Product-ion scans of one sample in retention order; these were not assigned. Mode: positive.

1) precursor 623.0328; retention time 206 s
Abundant, > 25 %: 477.985,540.004,558.015,623.032. Less abundant, 5–25 %: 289.934,309.157,331.945,393.963,413.971,415.967,455.983,475.991,541.004. Low abundance, ≤ 5 %: 291.926,333.941,351.953,353.947,395.960.

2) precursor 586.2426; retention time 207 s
Abundant, > 25 %: 145.038,336.153,354.165,439.184,440.188,457.195,511.206. Less abundant, 5–25 %: 109.075,123.092,163.019,229.105,275.148,276.129,277.124,278.163,279.093,304.124,337.156,355.166,379.161,380.146,407.157,421.173,422.159,441.183,458.200,512.212,586.251.

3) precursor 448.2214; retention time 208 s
Abundant, > 25 %: 345.154,404.230. Less abundant, 5–25 %: 127.008,346.157,347.153,405.234. Low abundance, ≤ 5 %: 126.000,165.027,193.024,261.054,361.149,406.228,448.217.

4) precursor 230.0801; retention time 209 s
Abundant, > 25 %: 127.008. Less abundant, 5–25 %: 69.025,81.040,91.026,93.042,94.025,99.993,105.044,109.038,115.029,117.046,130.054,131.061,143.062,145.080,159.074,159.094,171.094,173.078,175.057,186.088. Low abundance, ≤ 5 %: 107.058,114.003,123.055,133.039,157.076,162.985,185.117.

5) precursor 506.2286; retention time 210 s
Abundant, > 25 %: 403.162,404.166,462.237. Less abundant, 5–25 %: 343.138,344.146,405.159,405.266,407.282,419.158,463.241,464.343,466.360. Low abundance, ≤ 5 %: 95.034,113.045,127.008,185.078,345.146,371.138,385.150,402.214,420.158,447.152,464.236,506.228.

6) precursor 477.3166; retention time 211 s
Abundant, > 25 %: 95.058,111.055,133.077,137.036,145.078,147.057,173.075,185.078,189.072,191.086,225.112,249.147,265.146,267.161,277.164,283.158,285.172,295.192,299.152,311.190,459.305,475.295,477.315. Less abundant, 5–25 %: 175.092,251.129,281.145,441.293,460.309.

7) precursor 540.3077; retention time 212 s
Abundant, > 25 %: 185.079,186.085. Less abundant, 5–25 %: 127.008,229.072,230.080,236.106,275.149,435.225,436.228,494.300,496.315. Low abundance, ≤ 5 %: 126.000,145.021,167.120,187.077,231.081,245.067,279.164,293.122,294.138,308.170,310.095,403.233,417.216,495.306,497.319.

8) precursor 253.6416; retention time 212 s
Abundant, > 25 %: 127.008,186.087. Less abundant, 5–25 %: 81.040,91.025,93.042,95.057,105.043,107.059,109.074,111.018,119.061,121.077,123.094,128.011,131.063,133.078,135.057,135.094,145.080,147.096,149.110,157.081,159.096,161.075,161.110,185.079,189.145,230.081.

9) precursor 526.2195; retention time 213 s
Abundant, > 25 %: 294.141,397.172. Less abundant, 5–25 %: 219.121,235.064,277.113,295.144,296.139,380.146,398.175,451.185. Low abundance, ≤ 5 %: 130.026,152.979,173.113,177.997,185.079,195.029,201.110,249.117,251.096,360.155,379.161,381.148,399.172,405.179,452.188.

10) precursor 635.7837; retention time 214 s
Abundant, > 25 %: 159.071,310.093,451.175,479.169. Less abundant, 5–25 %: 130.041,132.058,136.051,160.073,183.128,187.069,253.068,274.103,287.125,288.115,302.104,302.135,304.155,316.104,326.160,347.173,349.188,351.205,361.199,381.179,393.182,452.175,480.171,633.299.

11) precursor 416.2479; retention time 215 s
Abundant, > 25 %: 313.180,372.256. Less abundant, 5–25 %: 285.184,314.183,373.259. Low abundance, ≤ 5 %: 229.081,230.089,315.186,329.176,416.248.

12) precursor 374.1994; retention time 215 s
Abundant, > 25 %: 328.192. Less abundant, 5–25 %: 301.178,313.180,329.194,374.199. Low abundance, ≤ 5 %: 300.195,330.199,372.257.

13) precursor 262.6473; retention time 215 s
Abundant, > 25 %: 127.008,186.087,230.080. Less abundant, 5–25 %: 95.058,99.995,126.000,128.010,151.090,185.079,187.089. Low abundance, ≤ 5 %: 79.025,81.041,85.977,91.026,93.042,105.044,107.060,121.076,123.093,129.005,135.094,143.005,147.095,149.111,171.002,188.083,231.083.

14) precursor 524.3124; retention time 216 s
Abundant, > 25 %: 185.079,480.321. Less abundant, 5–25 %: 127.008,145.020,186.085,277.204,294.140,295.215,419.232,421.246,422.248,465.237,481.324,482.334. Low abundance, ≤ 5 %: 126.000,187.076,230.079,275.149,296.218,397.173,405.250,447.225,466.239,478.305,483.339.

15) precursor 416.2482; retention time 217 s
Abundant, > 25 %: 313.180,372.255. Less abundant, 5–25 %: 229.082,258.120,285.184,314.183,373.260,399.220. Low abundance, ≤ 5 %: 185.078,186.087,194.098,198.131,203.064,212.111,230.088,240.106,286.166,315.187,329.174,400.224,414.320,416.245.

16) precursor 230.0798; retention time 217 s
Abundant, > 25 %: 127.008. Less abundant, 5–25 %: 69.027,99.995,129.005,141.046,142.055,143.005,157.079,186.087,213.073. Low abundance, ≤ 5 %: 67.010,79.023,91.027,105.043,128.011,129.046,133.077,143.059,145.079,147.096,152.989,154.055,158.084,169.081,170.055,171.002,171.098,185.079.

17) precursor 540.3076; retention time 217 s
Abundant, > 25 %: 185.079,186.085. Less abundant, 5–25 %: 127.008,201.075,229.072,230.080,236.106,294.141,397.172,435.225,457.209,494.304. Low abundance, ≤ 5 %: 126.001,184.069,202.083,231.082,275.152,277.164,379.162,403.233,419.230,437.239,495.307,496.318,498.331,499.298,538.271,540.315.

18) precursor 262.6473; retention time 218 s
Abundant, > 25 %: 127.008,185.079,186.087. Less abundant, 5–25 %: 95.058,121.076,126.000,128.009,151.090,187.088,193.139,230.079. Low abundance, ≤ 5 %: 69.038,79.024,81.041,93.042,99.994,105.042,107.058,109.075,129.004,139.088,143.005,145.020,152.990,171.001,188.083,237.127,249.207.

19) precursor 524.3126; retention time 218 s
Abundant, > 25 %: 185.079,186.085,480.321,482.336. Less abundant, 5–25 %: 127.008,145.020,230.079,275.148,277.204,294.139,295.215,405.250,419.229,421.245,465.237,478.306,481.323,483.340. Low abundance, ≤ 5 %: 126.001,171.002,187.077,397.171,422.250,447.226,464.324,466.238,479.308,484.338.

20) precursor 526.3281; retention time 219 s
Abundant, > 25 %: 127.008,185.079,186.085,482.337,483.340. Less abundant, 5–25 %: 145.021,230.080,275.149,405.250,480.321,484.340. Low abundance, ≤ 5 %: 126.000,128.010,171.002,184.070,187.080,279.220,294.140,403.234,406.253,421.247,464.325,481.325,526.327.

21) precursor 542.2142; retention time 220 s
Abundant, > 25 %: 145.038,158.006,261.041,293.159,310.136. Less abundant, 5–25 %: 130.026,146.041,177.014,185.008,185.079,199.054,201.075,215.031,219.026,231.028,243.029,275.147,292.125,293.108,311.139,312.045,315.053,390.088,396.138,413.168,467.179. Low abundance, ≤ 5 %: 169.041,202.082.

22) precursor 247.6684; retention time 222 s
Abundant, > 25 %: 95.033,121.014,139.027,177.118,198.105. Less abundant, 5–25 %: 83.057,93.041,97.012,107.059,121.077,140.031,163.102,199.108,222.180,236.197. Low abundance, ≤ 5 %: 69.039,81.040,91.027,95.058,97.038,111.020,111.055,122.018,135.092,149.112,154.113,167.122,178.122.

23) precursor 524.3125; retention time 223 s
Abundant, > 25 %: 295.215,421.246,422.249,480.321. Less abundant, 5–25 %: 127.008,145.020,277.203,278.207,296.219,307.136,423.246,437.241,481.325,482.324. Low abundance, ≤ 5 %: 151.090,221.138,403.235,465.235,524.312.

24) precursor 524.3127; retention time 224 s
Abundant, > 25 %: 145.021,295.215,421.246,422.249,480.321,481.324. Less abundant, 5–25 %: 127.008,277.203,296.218,423.247,437.241,482.326. Low abundance, ≤ 5 %: 146.023,151.090,179.123,185.079,221.093,221.137,278.206,307.137,403.235,465.238,524.313.

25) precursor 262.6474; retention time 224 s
Abundant, > 25 %: 127.008,151.090,152.990,171.002,186.087,230.080. Less abundant, 5–25 %: 93.042,95.058,109.075,124.992,128.010,137.073,151.010,152.094,165.027,165.107,172.005,179.124,185.079,193.140,207.157,221.095,249.207. Low abundance, ≤ 5 %: 81.040,107.060,119.060,222.099,231.194.

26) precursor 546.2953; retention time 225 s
Abundant, > 25 %: 443.227,459.224,460.227. Less abundant, 5–25 %: 149.052,221.137,261.114,293.160,298.129,307.140,318.206,369.212,444.232,445.241,461.235,546.294. Low abundance, ≤ 5 %: 102.011,132.024,150.054,184.077,193.141,207.065,275.149,281.145,317.197,319.210,462.239,481.272,482.273.

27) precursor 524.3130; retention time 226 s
Abundant, > 25 %: 127.008,145.021,295.215,405.250,421.246,422.249,480.322,482.336. Less abundant, 5–25 %: 185.079,277.204,296.218,360.153,403.235,406.254,423.247,481.325,483.338. Low abundance, ≤ 5 %: 128.011,146.023,151.089,184.072,186.086,221.095,278.206,421.298,437.240,478.306,480.374.

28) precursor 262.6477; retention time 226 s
Abundant, > 25 %: 127.008,151.090,171.002,186.087,230.079. Less abundant, 5–25 %: 79.024,81.040,91.026,93.041,95.057,107.059,109.075,111.031,124.993,126.000,128.011,133.077,147.094,151.011,152.990,165.106,185.079,187.089,207.158,221.095. Low abundance, ≤ 5 %: 119.061,139.026,249.205.

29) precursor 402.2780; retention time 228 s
Abundant, > 25 %: 85.000,259.176,402.278. Less abundant, 5–25 %: 107.059,121.077,125.072,139.089,144.079,177.144,187.130,195.157,223.152,241.165,260.179,297.193,325.191. Low abundance, ≤ 5 %: 95.058,97.037,109.074,111.054,135.093,145.080,178.147,196.158,205.139,242.169,298.197,343.204.

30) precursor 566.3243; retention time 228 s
Abundant, > 25 %: 184.071,185.078,186.087,199.096,230.080,319.216,320.219,522.332. Less abundant, 5–25 %: 127.008,136.038,147.022,166.113,180.128,187.088,194.146,205.141,212.104,222.182,231.082,255.160,282.189,308.221,445.246,504.323,505.325,523.335,524.335. Low abundance, ≤ 5 %: 337.229.

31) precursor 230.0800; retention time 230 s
Abundant, > 25 %: 127.008,156.072,171.097. Less abundant, 5–25 %: 91.028,94.024,99.993,105.043,107.058,128.010,131.063,143.006,143.062,145.079,157.081,169.046,185.079,185.116,214.105. Low abundance, ≤ 5 %: 83.030,85.977,128.038,129.006,136.060,142.053,155.060,184.070,186.084,186.118.

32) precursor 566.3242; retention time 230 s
Abundant, > 25 %: 184.070,185.077,186.087,199.096,230.079,319.217,504.322,522.333. Less abundant, 5–25 %: 127.008,166.113,180.130,187.087,194.148,200.099,212.104,213.106,222.181,231.081,235.156,255.163,301.205,320.221,330.160,445.244,505.323,523.336,524.336. Low abundance, ≤ 5 %: 254.154.

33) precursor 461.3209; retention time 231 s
Abundant, > 25 %: 173.076,175.091,269.175,443.310,444.311,459.304,461.322. Less abundant, 5–25 %: 95.058,107.058,109.075,111.054,133.078,145.079,147.094,157.080,159.096,161.075,189.072,191.088,227.126,251.164,265.143,267.161,283.155,285.172,353.205,423.284,441.295.

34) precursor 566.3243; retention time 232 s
Abundant, > 25 %: 184.070,185.078,186.086,199.096,212.105,230.080,319.216,504.321,522.333,523.335. Less abundant, 5–25 %: 127.008,145.020,147.023,187.094,194.148,200.100,222.179,231.086,235.153,255.161,320.221,351.204,445.249,505.329,524.341,545.198,563.208,564.341.

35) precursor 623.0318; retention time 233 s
Abundant, > 25 %: 477.986,540.003,558.015,623.031. Less abundant, 5–25 %: 330.159,331.944,351.952,393.964,413.970,415.965,455.982,475.990,541.005. Low abundance, ≤ 5 %: 289.929,457.983.

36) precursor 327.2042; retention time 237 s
Abundant, > 25 %: 203.089. Less abundant, 5–25 %: 91.027,95.057,107.058,109.076,145.041,157.043,157.078,161.075,171.060,188.063,215.091,227.127,229.106,240.160,267.160,313.169,327.203. Low abundance, ≤ 5 %: 81.041,93.042,105.043,131.061,133.076,159.058,185.080,187.091,226.141,285.173.

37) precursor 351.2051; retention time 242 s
Abundant, > 25 %: 266.089,351.205. Less abundant, 5–25 %: 152.048,159.097,180.046,248.077,349.190. Low abundance, ≤ 5 %: 81.040,107.059,119.061,135.092,166.028,169.079,171.097,175.090,181.050,198.060,206.062,207.070,211.131,215.042,220.080,252.073,263.139,267.096,269.176,304.180,332.176.

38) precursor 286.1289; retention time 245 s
Abundant, > 25 %: 202.029,286.128. Less abundant, 5–25 %: 176.013. Low abundance, ≤ 5 %: 159.095,181.065,188.015,203.034,223.117,224.120,230.061.

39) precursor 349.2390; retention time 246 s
Abundant, > 25 %: 86.068. Less abundant, 5–25 %: 88.084,166.029,180.046,246.135,264.145. Low abundance, ≤ 5 %: 84.052,87.070,121.076,152.049,162.034,168.045,182.061,190.069,191.052,194.061,218.137,236.006,287.189.

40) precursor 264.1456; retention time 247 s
Abundant, > 25 %: 134.036,138.032,152.049,162.034,163.018,166.029,180.046,190.067,191.051. Less abundant, 5–25 %: 139.037,140.047,148.054,154.064,162.070,167.033,168.044,173.040,176.051,177.034,181.051,182.061,193.054,207.071,218.137,246.134. Low abundance, ≤ 5 %: 153.052,192.051,247.119.

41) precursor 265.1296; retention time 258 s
Abundant, > 25 %: 139.016,163.018,167.013,169.029,177.035,191.052. Less abundant, 5–25 %: 107.023,121.040,135.020,135.057,141.032,149.038,153.033,163.054,164.022,167.050,173.040,181.030,183.046,190.044,192.055,205.068,247.118. Low abundance, ≤ 5 %: 125.035,159.059,187.057,194.039,208.055.

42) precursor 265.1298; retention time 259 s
Abundant, > 25 %: 139.016,163.018,167.013,169.029,177.035,191.052. Less abundant, 5–25 %: 107.023,121.040,135.021,135.057,141.032,149.038,153.033,163.054,164.021,167.050,173.040,175.055,181.030,183.047,190.044,192.055,205.069,247.118. Low abundance, ≤ 5 %: 125.035,137.037,166.065,187.056.

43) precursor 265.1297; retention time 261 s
Abundant, > 25 %: 137.036,163.018,191.052. Less abundant, 5–25 %: 81.041,107.059,109.039,111.017,138.038,139.016,149.074,151.053,161.075,167.014,169.029,177.034. Low abundance, ≤ 5 %: 79.026,107.023,119.062,125.035,141.031,153.033,163.056,166.066,175.127,181.030,183.047,203.125,247.117.

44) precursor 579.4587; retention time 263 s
Abundant, > 25 %: 579.459. Less abundant, 5–25 %: 355.235,356.239,371.201,389.215,577.401. Low abundance, ≤ 5 %: 69.036,81.039,105.042,121.077,135.056,149.113,161.113,185.077,187.126,245.108,259.043,267.110,279.217,314.158,319.218,335.211,336.244,372.200,390.220,463.268,576.292,577.334.

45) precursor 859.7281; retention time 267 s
Abundant, > 25 %: 95.058,109.075,121.077,123.091,135.093,137.109,147.094,149.111,161.111,163.128,175.129,177.144,189.145,191.160,203.163,205.179,217.179,425.318,426.322,457.216,715.640,716.643,733.653. Less abundant, 5–25 %: 173.112,215.164,231.195,458.218,697.628.

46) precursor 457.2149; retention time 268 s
Abundant, > 25 %: 367.180,397.192,457.214. Less abundant, 5–25 %: 368.183,398.194,455.329. Low abundance, ≤ 5 %: 261.150,313.169,369.187,399.199.

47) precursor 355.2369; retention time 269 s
Abundant, > 25 %: 353.221,355.236. Less abundant, 5–25 %: 93.042,107.059,181.080,183.097,185.114,193.083,205.084,207.098,211.078,235.137,237.148,261.151,263.164,279.161,295.194,307.157,325.169,339.184. Low abundance, ≤ 5 %: 119.059,131.063,133.077,135.096,151.091,209.113,229.104,335.185.

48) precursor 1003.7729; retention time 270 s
Abundant, > 25 %: 95.058,109.075,121.077,123.092,135.093,149.111,161.112,163.127,175.129,177.144,189.145,191.160,203.162,215.163,217.178,679.618,680.622,859.686,860.689. Less abundant, 5–25 %: 137.109,147.095,187.129,205.178,229.179,231.194,245.212,271.229,877.697.

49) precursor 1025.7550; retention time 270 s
Abundant, > 25 %: 1025.753. Low abundance, ≤ 5 %: 109.075,163.129,184.056,203.163,337.222,365.221,389.215,492.305,680.626,685.453,860.686,861.689,1007.741,1008.744,1009.760,1023.740.

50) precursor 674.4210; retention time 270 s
Abundant, > 25 %: 245.068,337.225,365.222. Less abundant, 5–25 %: 186.051,201.076,246.073,333.194,335.209,338.230,355.237,359.208,366.224. Low abundance, ≤ 5 %: 141.996,185.080,202.080,230.081,247.069,353.162,356.241,357.194,361.228.

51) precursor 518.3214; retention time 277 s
Abundant, > 25 %: 184.054. Less abundant, 5–25 %: 335.209,335.248,515.371,516.376. Low abundance, ≤ 5 %: 86.067,88.011,95.058,98.956,109.075,121.077,124.975,173.000,185.059,188.052,227.064,261.208,336.255,518.319.

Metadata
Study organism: Several mushrooms species
Mass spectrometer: impact HD
Setting: wild collected, mushroom festival, rural
Extract: methanol
Material: mushroom fruiting body tissue
Title: Mount Pisgah Mushrooms 2019 Samples
MassIVE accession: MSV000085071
